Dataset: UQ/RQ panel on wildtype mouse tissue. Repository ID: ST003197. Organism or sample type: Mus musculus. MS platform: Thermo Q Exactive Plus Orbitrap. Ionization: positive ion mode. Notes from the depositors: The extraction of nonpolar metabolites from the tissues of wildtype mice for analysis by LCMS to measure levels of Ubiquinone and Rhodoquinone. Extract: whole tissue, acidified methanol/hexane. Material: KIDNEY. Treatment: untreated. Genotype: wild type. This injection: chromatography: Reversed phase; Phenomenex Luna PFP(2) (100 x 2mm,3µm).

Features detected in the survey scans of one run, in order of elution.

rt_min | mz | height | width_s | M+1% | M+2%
10.03 | 886.540 | 1.3e5 | 1 | - | -
10.03 | 818.590 | 9.3e4 | 6 | - | -
10.03 | 848.452 | 6.0e4 | 2 | - | -
10.04 | 877.565 | 1.3e5 | 2 | 78 | -
10.04 | 880.482 | 1.1e5 | 1 | - | -
10.04 | 854.576 | 1.6e5 | 5 | - | -
10.04 | 876.799 | 1.2e5 | 4 | 53 | -
10.04 | 944.546 | 7.2e4 | 3 | - | -
10.04 | 874.786 | 1.3e5 | 3 | 67 | -
10.04 | 902.811 | 9.5e4 | 3 | 52 | -
10.04 | 848.771 | 7.2e4 | 3 | 55 | -
10.04 | 755.566 | 7.0e4 | 1 | - | -
10.04 | 894.462 | 6.1e4 | 4 | - | -
10.04 | 890.462 | 9.0e4 | 8 | - | -
10.04 | 835.628 | 8.3e4 | 1 | - | -
10.04 | 868.442 | 7.6e4 | 2 | - | -
10.04 | 940.510 | 6.2e4 | 2 | - | -
10.04 | 906.631 | 2.2e5 | 2 | - | -
10.04 | 824.454 | 9.6e4 | 1 | - | -
10.04 | 900.797 | 7.2e4 | 5 | 74 | -
10.05 | 900.567 | 1.7e5 | 4 | 53 | -
10.05 | 852.563 | 8.4e4 | 1 | - | -
10.05 | 853.554 | 5.8e4 | 3 | - | -
10.05 | 834.614 | 2.3e5 | 3 | - | -
10.05 | 850.477 | 1.2e5 | 3 | 65 | -
10.05 | 800.463 | 9.3e4 | 1 | - | -
10.05 | 818.424 | 1.1e5 | 5 | - | -
10.05 | 874.492 | 1.1e5 | 5 | - | -
10.05 | 840.443 | 9.1e4 | 1 | 52 | -
10.05 | 927.526 | 8.7e4 | 1 | - | -
10.05 | 928.600 | 1.8e5 | 6 | 52 | -
10.05 | 826.587 | 1.2e5 | 1 | - | -
10.05 | 850.581 | 8.9e4 | 2 | - | -
10.05 | 947.503 | 6.9e4 | 3 | - | -
10.05 | 715.503 | 6.5e4 | 2 | - | -
10.05 | 870.537 | 9.1e4 | 2 | - | -
10.05 | 895.717 | 6.8e4 | 2 | - | -
10.05 | 897.736 | 6.2e4 | 2 | - | -
10.05 | 898.507 | 5.7e4 | 1 | - | -
10.06 | 820.536 | 2.0e5 | 1 | 42 | -
10.06 | 779.460 | 2.0e5 | 0 | - | -
10.06 | 701.414 | 8.5e4 | 3 | 36 | -
10.06 | 949.518 | 6.9e4 | 2 | - | -
10.06 | 875.500 | 6.0e4 | 4 | - | -
10.06 | 804.521 | 2.5e5 | 1 | - | -
10.06 | 925.521 | 2.0e5 | 3 | 53 | -
10.06 | 872.736 | 7.5e4 | 4 | - | -
10.06 | 690.514 | 6.6e4 | 3 | - | -
10.06 | 852.584 | 1.2e5 | 1 | - | -
10.06 | 785.602 | 6.6e4 | 1 | - | -
10.06 | 840.583 | 6.5e4 | 3 | - | -
10.06 | 980.499 | 1.7e5 | 2 | 58 | 24
10.06 | 923.505 | 7.1e4 | 3 | - | -
10.07 | 819.451 | 6.1e4 | 4 | - | -
10.07 | 771.562 | 2.3e5 | 1 | - | -
10.07 | 835.498 | 1.0e5 | 1 | - | -
10.07 | 607.509 | 6.4e4 | 3 | - | -
10.08 | 884.536 | 9.9e4 | 1 | - | -
10.08 | 854.417 | 5.9e4 | 3 | - | -
10.08 | 815.527 | 1.0e5 | 1 | - | -
10.08 | 831.555 | 8.3e4 | 1 | - | -
10.08 | 719.554 | 8.2e4 | 3 | - | -
10.08 | 874.503 | 6.7e4 | 1 | - | -
10.08 | 865.616 | 2.3e5 | 2 | 55 | 18
10.08 | 840.424 | 7.4e4 | 2 | - | -
10.08 | 708.506 | 7.4e4 | 4 | - | -
10.08 | 907.490 | 1.0e5 | 1 | - | -
10.08 | 715.510 | 7.9e4 | 10 | - | -
10.09 | 874.781 | 7.9e4 | 15 | - | -
10.09 | 631.567 | 7.5e4 | 2 | - | -
10.09 | 870.542 | 5.8e4 | 1 | - | -
10.09 | 800.618 | 6.5e4 | 2 | - | -
10.10 | 831.579 | 1.0e5 | 4 | - | -
10.10 | 877.574 | 8.2e4 | 2 | - | -
10.10 | 907.498 | 1.0e5 | 1 | - | -
10.11 | 818.430 | 8.0e4 | 1 | - | -
10.11 | 840.440 | 6.4e4 | 3 | - | -
10.11 | 862.625 | 6.0e4 | 1 | - | -
10.11 | 860.543 | 1.3e5 | 2 | - | -
10.11 | 771.577 | 2.7e5 | 4 | - | -
10.11 | 854.566 | 1.1e5 | 1 | - | -
10.11 | 864.446 | 7.4e4 | 4 | 63 | -
10.11 | 680.479 | 6.2e4 | 11 | - | -
10.11 | 805.563 | 1.2e5 | 3 | - | -
10.11 | 854.420 | 5.8e4 | 2 | - | -
10.12 | 877.556 | 7.1e4 | 2 | - | -
10.12 | 779.578 | 1.2e5 | 4 | - | -
10.12 | 906.598 | 1.1e5 | 9 | - | -
10.12 | 881.502 | 9.4e4 | 0 | - | -
10.12 | 691.510 | 6.1e4 | 2 | - | -
10.12 | 840.569 | 7.2e4 | 2 | - | -
10.12 | 778.453 | 7.0e4 | 1 | - | -
10.12 | 848.471 | 6.7e4 | 9 | - | -
10.12 | 800.619 | 6.6e4 | 2 | - | -
10.13 | 965.515 | 6.2e4 | 5 | - | -
10.13 | 852.539 | 5.9e4 | 1 | - | -
10.13 | 941.482 | 1.0e5 | 7 | - | -
10.13 | 818.591 | 7.9e4 | 2 | - | -
10.13 | 854.564 | 7.6e4 | 0 | - | -
10.13 | 840.580 | 5.9e4 | 3 | - | -
10.13 | 907.515 | 8.8e4 | 2 | - | -
10.14 | 813.672 | 9.8e4 | 1 | - | -
10.14 | 860.542 | 1.4e5 | 4 | - | -
10.14 | 820.572 | 7.9e4 | 6 | - | -
10.15 | 835.598 | 1.4e5 | 7 | - | -
10.15 | 907.518 | 9.9e4 | 1 | - | -
10.15 | 926.517 | 6.0e4 | 1 | - | -
10.15 | 771.579 | 2.8e5 | 1 | - | -
10.15 | 815.524 | 1.3e5 | 5 | - | -
10.15 | 881.507 | 9.9e4 | 7 | - | -
10.15 | 964.521 | 8.0e4 | 25 | - | -
10.15 | 778.451 | 6.2e4 | 1 | - | -
10.15 | 852.549 | 5.9e4 | 1 | - | -
10.16 | 928.580 | 7.7e4 | 3 | - | -
10.16 | 805.555 | 1.4e5 | 3 | - | -
10.16 | 813.673 | 1.0e5 | 1 | - | -
10.16 | 801.694 | 1.1e5 | 10 | - | -
10.16 | 736.527 | 5.8e4 | 3 | - | -
10.17 | 831.579 | 9.4e4 | 1 | - | -
10.17 | 890.581 | 9.0e4 | 2 | - | -
10.17 | 822.592 | 7.4e4 | 5 | - | -
10.17 | 815.710 | 2.1e5 | 10 | - | -
10.17 | 814.658 | 1.7e5 | 53 | - | -
10.17 | 785.487 | 1.1e5 | 2 | - | -
10.17 | 840.434 | 6.2e4 | 3 | - | -
10.17 | 797.581 | 1.1e5 | 2 | - | -
10.17 | 741.798 | 7.8e4 | 30 | - | -
10.17 | 824.595 | 7.1e4 | 6 | - | -
10.18 | 907.507 | 8.8e4 | 1 | - | -
10.18 | 835.621 | 1.3e5 | 1 | - | -
10.18 | 740.740 | 1.3e5 | 29 | - | -
10.18 | 890.602 | 9.4e4 | 1 | - | -
10.19 | 822.581 | 6.7e4 | 1 | - | -
10.19 | 862.624 | 7.8e4 | 6 | - | -
10.19 | 740.877 | 6.2e4 | 2 | - | -
10.19 | 804.549 | 2.1e5 | 1 | - | -
10.19 | 852.546 | 7.3e4 | 5 | - | -
10.20 | 797.600 | 1.6e5 | 10 | - | -
10.20 | 831.578 | 1.0e5 | 3 | - | -
10.20 | 876.795 | 6.7e4 | 12 | - | -
10.20 | 900.551 | 7.1e4 | 7 | - | -
10.21 | 785.489 | 8.8e4 | 1 | - | -
10.21 | 835.596 | 1.2e5 | 1 | - | -
10.21 | 801.672 | 7.2e4 | 1 | - | -
10.21 | 792.992 | 8.3e4 | 2 | - | -
10.21 | 698.510 | 6.1e4 | 12 | - | -
10.21 | 876.552 | 9.3e4 | 11 | - | -
10.21 | 820.578 | 6.1e4 | 2 | - | -
10.22 | 815.685 | 2.0e5 | 3 | - | -
10.22 | 691.510 | 8.6e4 | 31 | - | -
10.22 | 815.711 | 2.0e5 | 1 | - | -
10.22 | 813.674 | 1.1e5 | 3 | - | -
10.22 | 864.592 | 6.5e4 | 9 | 68 | -
10.22 | 771.558 | 2.6e5 | 7 | - | -
10.22 | 804.562 | 2.1e5 | 1 | - | -
10.23 | 740.247 | 1.5e5 | 41 | - | -
10.23 | 802.460 | 1.0e5 | 1 | - | -
10.23 | 730.561 | 9.0e4 | 5 | - | -
10.23 | 736.531 | 7.3e4 | 6 | - | -
10.23 | 797.600 | 1.5e5 | 3 | - | -
10.23 | 804.547 | 2.2e5 | 2 | - | -
10.23 | 818.583 | 1.0e5 | 14 | - | -
10.23 | 903.572 | 5.9e4 | 2 | - | -
10.24 | 860.537 | 1.1e5 | 6 | - | -
10.24 | 902.566 | 8.7e4 | 2 | - | -
10.24 | 735.426 | 8.3e4 | 24 | - | -
10.24 | 878.566 | 7.8e4 | 2 | - | -
10.24 | 886.555 | 1.4e5 | 36 | - | -
10.24 | 815.547 | 1.2e5 | 4 | - | -
10.24 | 905.582 | 1.2e5 | 1 | - | -
10.24 | 608.512 | 9.1e4 | 4 | - | -
10.24 | 797.006 | 5.8e4 | 4 | - | -
10.24 | 755.574 | 1.0e5 | 18 | - | -
10.24 | 740.302 | 1.2e5 | 18 | - | -
10.25 | 815.711 | 2.0e5 | 1 | - | -
10.25 | 835.619 | 1.2e5 | 2 | - | -
10.25 | 815.530 | 1.1e5 | 1 | - | -
10.25 | 801.677 | 9.2e4 | 1 | - | -
10.25 | 811.620 | 2.5e5 | 18 | - | -
10.25 | 815.685 | 1.8e5 | 1 | - | -
10.25 | 839.557 | 1.1e5 | 1 | 69 | -
10.25 | 854.563 | 8.8e4 | 9 | - | -
10.25 | 890.593 | 9.6e4 | 2 | - | -
10.26 | 804.564 | 2.2e5 | 1 | - | -
10.26 | 928.583 | 7.5e4 | 10 | - | -
10.26 | 789.625 | 2.5e5 | 24 | - | -
10.26 | 800.615 | 6.1e4 | 1 | - | -
10.26 | 839.551 | 1.1e5 | 15 | - | -
10.26 | 803.494 | 8.5e4 | 1 | - | -
10.26 | 900.556 | 7.1e4 | 3 | - | -
10.27 | 813.675 | 1.0e5 | 3 | - | -
10.27 | 799.535 | 8.2e4 | 18 | - | -
10.27 | 822.587 | 8.4e4 | 6 | - | -
10.27 | 797.580 | 1.3e5 | 2 | - | -
10.27 | 804.562 | 2.4e5 | 2 | - | -
10.27 | 740.798 | 1.7e5 | 39 | - | -
10.28 | 797.602 | 1.4e5 | 2 | - | -
10.28 | 905.582 | 1.0e5 | 1 | - | -
10.28 | 884.529 | 9.0e4 | 1 | - | -
10.28 | 815.709 | 2.1e5 | 1 | - | -
10.28 | 804.547 | 2.4e5 | 2 | - | -
10.28 | 835.594 | 1.3e5 | 2 | - | -
10.28 | 815.526 | 1.3e5 | 3 | - | -
10.28 | 831.579 | 1.1e5 | 4 | - | -
10.29 | 864.584 | 6.3e4 | 3 | - | -
10.29 | 839.550 | 9.5e4 | 1 | - | -
10.29 | 824.606 | 7.5e4 | 4 | - | -
10.29 | 815.685 | 1.8e5 | 2 | - | -
10.29 | 852.539 | 6.8e4 | 2 | - | -
10.29 | 884.538 | 1.1e5 | 10 | - | -
10.29 | 802.458 | 9.5e4 | 1 | - | -
10.29 | 789.647 | 2.6e5 | 1 | - | -
10.30 | 831.557 | 6.7e4 | 1 | - | -
10.30 | 862.620 | 6.7e4 | 1 | - | -
10.30 | 806.980 | 5.8e4 | 1 | - | -
10.30 | 824.592 | 5.9e4 | 5 | - | -
10.30 | 907.509 | 8.7e4 | 2 | - | -
10.30 | 800.618 | 7.0e4 | 2 | - | -
10.30 | 815.712 | 2.0e5 | 1 | - | -
10.30 | 801.691 | 1.1e5 | 7 | - | -
10.31 | 839.540 | 9.4e4 | 1 | - | -
10.31 | 703.773 | 9.3e4 | 24 | - | -
10.31 | 835.619 | 1.4e5 | 2 | - | -
10.31 | 839.551 | 1.2e5 | 1 | - | -
10.32 | 764.810 | 6.3e4 | 1 | - | -
10.32 | 860.535 | 1.2e5 | 33 | - | -
10.32 | 608.513 | 9.4e4 | 5 | - | -
10.32 | 840.573 | 6.3e4 | 3 | - | -
10.33 | 815.685 | 1.9e5 | 7 | - | -
10.33 | 785.503 | 1.1e5 | 7 | - | -
10.33 | 905.580 | 1.0e5 | 1 | - | -
10.33 | 890.574 | 8.0e4 | 2 | - | -
10.33 | 771.554 | 2.7e5 | 8 | - | -
10.33 | 804.566 | 2.7e5 | 1 | - | -
10.33 | 817.582 | 1.7e5 | 40 | - | -
10.33 | 703.321 | 8.6e4 | 55 | - | -
10.33 | 802.470 | 9.0e4 | 3 | - | -
10.33 | 845.529 | 1.0e5 | 3 | - | -
10.33 | 890.594 | 9.8e4 | 2 | - | -
10.33 | 786.013 | 5.9e4 | 7 | - | -
10.34 | 835.597 | 1.2e5 | 1 | - | -
10.34 | 913.563 | 6.7e4 | 4 | - | -
10.34 | 862.625 | 5.9e4 | 2 | - | -
10.34 | 811.595 | 2.3e5 | 1 | - | -
10.34 | 690.501 | 1.9e5 | 40 | - | -
10.34 | 805.561 | 1.6e5 | 12 | - | -
10.34 | 797.579 | 1.3e5 | 3 | - | -
10.34 | 905.607 | 1.2e5 | 3 | - | -
10.34 | 884.533 | 1.0e5 | 25 | - | -
10.34 | 806.878 | 1.0e5 | 24 | - | -
10.34 | 730.566 | 9.8e4 | 14 | - | -
10.34 | 852.538 | 6.1e4 | 2 | - | -
10.34 | 732.554 | 8.6e4 | 9 | - | -
10.34 | 816.702 | 8.5e4 | 7 | - | -
10.35 | 815.711 | 2.0e5 | 2 | - | -
10.35 | 864.582 | 6.6e4 | 2 | - | -
10.35 | 845.540 | 1.2e5 | 4 | - | -
10.35 | 608.515 | 1.2e5 | 26 | - | -
10.35 | 804.549 | 2.4e5 | 1 | - | -
10.35 | 902.569 | 9.5e4 | 20 | 61 | -
10.35 | 748.245 | 8.0e4 | 1 | - | -
10.36 | 881.508 | 8.9e4 | 40 | - | -
10.36 | 866.452 | 6.1e4 | 6 | - | -
10.36 | 774.010 | 5.9e4 | 2 | - | -
10.36 | 737.531 | 5.9e4 | 6 | - | -
10.36 | 824.599 | 6.8e4 | 2 | - | -
10.37 | 811.619 | 2.4e5 | 4 | - | -
10.37 | 854.562 | 9.5e4 | 6 | - | -
10.37 | 872.719 | 7.7e4 | 25 | - | -
10.37 | 906.610 | 6.8e4 | 4 | - | -
10.37 | 785.503 | 9.6e4 | 3 | - | -
10.38 | 735.571 | 8.3e4 | 11 | - | -
10.38 | 852.548 | 7.2e4 | 7 | - | -
10.38 | 814.663 | 1.1e5 | 1 | - | -
10.38 | 839.562 | 7.1e4 | 1 | - | -
10.38 | 835.595 | 1.4e5 | 1 | - | -
10.38 | 862.625 | 6.1e4 | 2 | - | -
10.39 | 845.530 | 1.1e5 | 1 | - | -
10.39 | 840.576 | 6.2e4 | 4 | - | -
10.39 | 866.450 | 7.4e4 | 1 | - | -
10.39 | 905.609 | 1.3e5 | 25 | - | -
10.39 | 890.587 | 1.1e5 | 1 | - | -
10.39 | 818.574 | 1.0e5 | 3 | - | -
10.39 | 748.246 | 8.1e4 | 1 | - | -
10.40 | 815.547 | 1.2e5 | 6 | - | -
10.40 | 633.523 | 9.2e4 | 5 | - | -
10.40 | 786.004 | 5.8e4 | 2 | - | -
10.40 | 798.010 | 6.7e4 | 5 | - | -
10.40 | 831.579 | 9.9e4 | 2 | - | -
10.40 | 845.538 | 1.1e5 | 2 | - | -
10.40 | 766.761 | 1.1e5 | 14 | - | -
10.40 | 831.560 | 6.9e4 | 1 | - | -
10.40 | 740.877 | 5.8e4 | 2 | - | -
10.41 | 607.505 | 2.3e5 | 49 | - | -
10.41 | 785.485 | 1.2e5 | 1 | - | -
10.41 | 858.520 | 9.3e4 | 12 | - | -
10.41 | 803.491 | 9.1e4 | 4 | - | -
10.41 | 824.595 | 6.0e4 | 1 | - | -
10.41 | 780.994 | 7.0e4 | 10 | - | -
10.41 | 882.504 | 5.7e4 | 1 | - | -
10.41 | 854.573 | 8.4e4 | 4 | 57 | -
10.42 | 890.593 | 9.7e4 | 1 | - | -
10.42 | 732.556 | 7.9e4 | 2 | - | -
10.42 | 815.710 | 1.9e5 | 2 | - | -
10.42 | 900.557 | 5.8e4 | 2 | - | -
10.42 | 805.561 | 1.6e5 | 5 | - | -
10.42 | 835.621 | 1.2e5 | 2 | - | -
10.43 | 785.502 | 1.1e5 | 2 | 67 | -
10.43 | 822.588 | 8.2e4 | 19 | - | -
10.43 | 789.002 | 6.2e4 | 2 | - | -
10.43 | 793.001 | 6.1e4 | 7 | - | -
10.43 | 703.830 | 1.0e5 | 55 | - | -
10.43 | 913.561 | 7.1e4 | 4 | - | -
10.43 | 802.466 | 8.9e4 | 7 | - | -
10.43 | 797.578 | 1.4e5 | 2 | - | -
10.44 | 835.593 | 1.2e5 | 1 | - | -
10.44 | 762.618 | 7.0e4 | 2 | - | -
10.44 | 863.568 | 5.9e4 | 4 | - | -
10.44 | 874.780 | 5.8e4 | 2 | - | -
10.44 | 815.548 | 1.3e5 | 1 | - | -
10.44 | 831.562 | 1.0e5 | 2 | - | -
10.44 | 866.461 | 6.6e4 | 4 | - | -
10.44 | 785.482 | 1.3e5 | 2 | - | -
10.44 | 773.001 | 6.5e4 | 14 | 79 | -
10.44 | 785.001 | 9.2e4 | 18 | - | -
10.44 | 850.489 | 5.9e4 | 1 | - | -
10.45 | 811.595 | 2.1e5 | 1 | - | -
10.45 | 934.542 | 6.4e4 | 2 | - | -
10.45 | 824.599 | 6.2e4 | 2 | - | -
10.45 | 766.828 | 1.3e5 | 27 | - | -
10.45 | 858.534 | 7.7e4 | 1 | - | -
10.45 | 801.692 | 1.1e5 | 2 | - | -
10.45 | 854.559 | 7.4e4 | 3 | - | -
10.45 | 820.574 | 8.4e4 | 13 | - | -
10.45 | 840.574 | 6.7e4 | 2 | - | -
10.46 | 907.517 | 9.2e4 | 11 | - | -
10.46 | 818.572 | 7.7e4 | 2 | - | -
10.46 | 815.711 | 1.9e5 | 1 | - | -
10.46 | 755.568 | 7.7e4 | 1 | - | -
10.46 | 796.574 | 2.7e5 | 1 | - | -
10.47 | 755.579 | 9.4e4 | 1 | - | -
10.47 | 852.540 | 6.9e4 | 2 | - | -
10.47 | 872.724 | 6.5e4 | 4 | - | -
10.47 | 803.489 | 8.9e4 | 4 | - | -
10.47 | 781.567 | 1.4e5 | 29 | - | -
10.47 | 774.014 | 5.8e4 | 1 | - | -
10.47 | 797.599 | 1.2e5 | 1 | - | -
10.47 | 890.591 | 1.0e5 | 3 | - | -
10.47 | 748.805 | 1.0e5 | 42 | - | -
10.47 | 862.626 | 6.8e4 | 5 | - | -
10.47 | 771.991 | 6.0e4 | 2 | - | -
10.48 | 811.595 | 2.1e5 | 1 | - | -
10.48 | 815.685 | 1.7e5 | 1 | - | -
10.48 | 831.579 | 1.0e5 | 2 | - | -
10.48 | 801.675 | 7.1e4 | 1 | - | -
10.48 | 692.518 | 6.3e4 | 31 | - | -
10.48 | 846.523 | 6.2e4 | 2 | - | -
10.48 | 795.575 | 1.6e5 | 47 | - | -
10.48 | 854.572 | 9.0e4 | 1 | - | -
10.48 | 906.597 | 6.4e4 | 2 | - | -
10.49 | 815.712 | 2.1e5 | 7 | - | -
10.49 | 785.504 | 1.0e5 | 4 | - | -
10.49 | 813.680 | 8.3e4 | 2 | - | -
10.49 | 801.694 | 8.5e4 | 0 | - | -
10.49 | 800.626 | 5.9e4 | 4 | - | -
10.50 | 796.572 | 2.9e5 | 1 | - | -
10.50 | 740.302 | 1.1e5 | 25 | - | -
10.50 | 766.768 | 9.9e4 | 5 | - | -
10.50 | 818.591 | 9.1e4 | 2 | - | -
10.50 | 730.567 | 9.0e4 | 2 | - | -
10.50 | 789.007 | 5.9e4 | 2 | - | -
10.50 | 799.532 | 7.2e4 | 2 | - | -
10.50 | 820.576 | 7.1e4 | 5 | - | -
10.50 | 731.582 | 5.8e4 | 2 | - | -
10.50 | 907.509 | 8.7e4 | 1 | - | -
10.50 | 806.879 | 7.9e4 | 1 | - | -
10.51 | 801.676 | 8.4e4 | 2 | - | -
10.51 | 773.006 | 6.1e4 | 2 | 64 | -
10.51 | 798.528 | 1.5e5 | 10 | - | -
10.51 | 802.487 | 7.4e4 | 1 | - | -
10.52 | 771.557 | 2.5e5 | 5 | - | -
10.52 | 811.621 | 2.4e5 | 27 | - | -
10.52 | 755.582 | 9.9e4 | 1 | - | -
10.52 | 872.716 | 6.3e4 | 1 | - | -
10.53 | 890.600 | 8.7e4 | 1 | - | -
10.53 | 863.568 | 6.4e4 | 3 | - | -
10.53 | 813.678 | 8.7e4 | 1 | - | -
10.53 | 866.457 | 6.2e4 | 6 | - | -
10.53 | 801.694 | 9.5e4 | 2 | - | -
10.53 | 864.582 | 6.4e4 | 2 | - | -
10.53 | 840.584 | 5.9e4 | 2 | - | -
10.54 | 748.310 | 6.2e4 | 1 | - | -
10.54 | 801.677 | 8.9e4 | 3 | - | -
10.55 | 831.560 | 8.1e4 | 2 | - | -
10.55 | 907.526 | 6.9e4 | 1 | - | -
10.55 | 803.498 | 9.1e4 | 4 | - | -
10.55 | 857.513 | 7.3e4 | 6 | - | -
10.56 | 933.543 | 9.0e4 | 33 | - | -
10.56 | 799.533 | 8.1e4 | 5 | - | -
10.56 | 800.616 | 6.2e4 | 1 | - | -
